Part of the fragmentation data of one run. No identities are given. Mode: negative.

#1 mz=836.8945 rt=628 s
198.8400|5%, 196.8430|8%, 126.9052|100%.

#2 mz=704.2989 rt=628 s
644.5764|10%, 643.5737|46%, 643.5474|6%, 642.5753|100%, 641.5689|14%, 641.4957|5%, 312.2896|6%, 188.9050|5%, 126.9052|94%.

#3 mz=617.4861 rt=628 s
617.4829|27%, 603.4622|7%, 603.4421|7%, 602.4570|53%, 601.4518|88%, 578.9784|9%, 555.9324|7%, 533.3801|11%, 532.3739|36%, 532.3506|10%, 531.3737|100%, 381.1977|11%, 365.1867|21%, 364.1850|40%, 363.1858|97%, 126.9040|31%.

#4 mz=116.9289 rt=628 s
116.9286|100%, 100.9257|26%.

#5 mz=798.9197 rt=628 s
126.9053|100%.

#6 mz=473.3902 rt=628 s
473.3861|100%, 387.2785|11%, 220.0907|6%, 219.0898|16%.

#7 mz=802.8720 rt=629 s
288.7789|4%, 126.9052|100%.

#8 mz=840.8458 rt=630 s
288.7794|4%, 198.8396|6%, 196.8432|7%, 126.9052|100%.

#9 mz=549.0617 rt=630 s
329.2846|23%, 126.9053|100%.

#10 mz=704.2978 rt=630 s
702.5415|5%, 644.5817|12%, 644.5593|7%, 643.6189|6%, 643.5762|43%, 642.5760|100%, 641.5755|16%, 313.2938|5%, 312.2915|4%, 126.9051|50%.

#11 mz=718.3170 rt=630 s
701.5474|8%, 313.2986|7%, 312.2908|100%, 255.2375|7%, 126.9058|26%, 118.9206|9%.

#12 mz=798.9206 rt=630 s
126.9053|100%.

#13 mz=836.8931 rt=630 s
288.7785|4%, 198.8401|5%, 196.8435|9%, 126.9051|100%.

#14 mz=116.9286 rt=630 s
116.9293|100%, 100.9252|22%.

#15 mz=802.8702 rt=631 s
288.7788|5%, 126.9052|100%.

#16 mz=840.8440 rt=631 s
288.7794|4%, 198.8399|5%, 196.8432|11%, 126.9051|100%.

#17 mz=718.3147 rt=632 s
313.2955|25%, 312.2918|100%, 126.9057|35%, 112.6415|6%.

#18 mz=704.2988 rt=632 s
646.5784|6%, 645.5763|6%, 644.5770|17%, 643.5780|42%, 642.5750|100%, 641.5695|26%, 312.2950|6%, 126.9053|33%.

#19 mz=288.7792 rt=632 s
288.7787|12%, 145.8807|4%, 126.9053|100%.

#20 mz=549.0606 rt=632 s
531.3708|15%, 501.3957|27%, 126.9048|100%.

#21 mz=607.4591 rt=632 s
531.3720|83%, 529.4631|100%, 529.4589|100%.

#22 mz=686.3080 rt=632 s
642.5734|27%, 641.5750|100%, 534.3543|8%, 496.2852|9%, 313.2938|8%, 312.2906|17%, 296.2653|9%, 220.7643|9%, 126.9055|43%.

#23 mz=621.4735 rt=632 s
533.3802|43%, 533.3645|47%, 530.4654|94%, 529.4653|100%, 364.1848|49%, 126.9050|90%.

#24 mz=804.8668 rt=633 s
288.7787|5%, 126.9052|100%.

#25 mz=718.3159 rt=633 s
699.5516|5%, 598.2828|5%, 514.2740|6%, 423.0318|4%, 313.2950|30%, 312.2924|100%, 126.9050|22%.

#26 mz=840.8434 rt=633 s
288.7795|4%, 198.8403|6%, 196.8433|7%, 126.9052|100%.

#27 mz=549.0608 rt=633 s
533.3569|20%, 531.3724|20%, 216.8336|15%, 126.9051|100%.

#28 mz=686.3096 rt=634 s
642.5728|13%, 641.5740|100%, 456.2690|13%, 357.2697|9%, 312.2894|12%, 126.9063|34%.

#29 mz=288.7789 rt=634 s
288.7804|10%, 126.9053|100%.

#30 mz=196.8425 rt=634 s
178.8934|100%.

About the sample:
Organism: Asparagopsis taxiformis
MS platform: Bruker timsTOF
Material: gametophyte thalli
Time: Summer
Sampling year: 2022
This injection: site: Bat galim; temp: 30
Study: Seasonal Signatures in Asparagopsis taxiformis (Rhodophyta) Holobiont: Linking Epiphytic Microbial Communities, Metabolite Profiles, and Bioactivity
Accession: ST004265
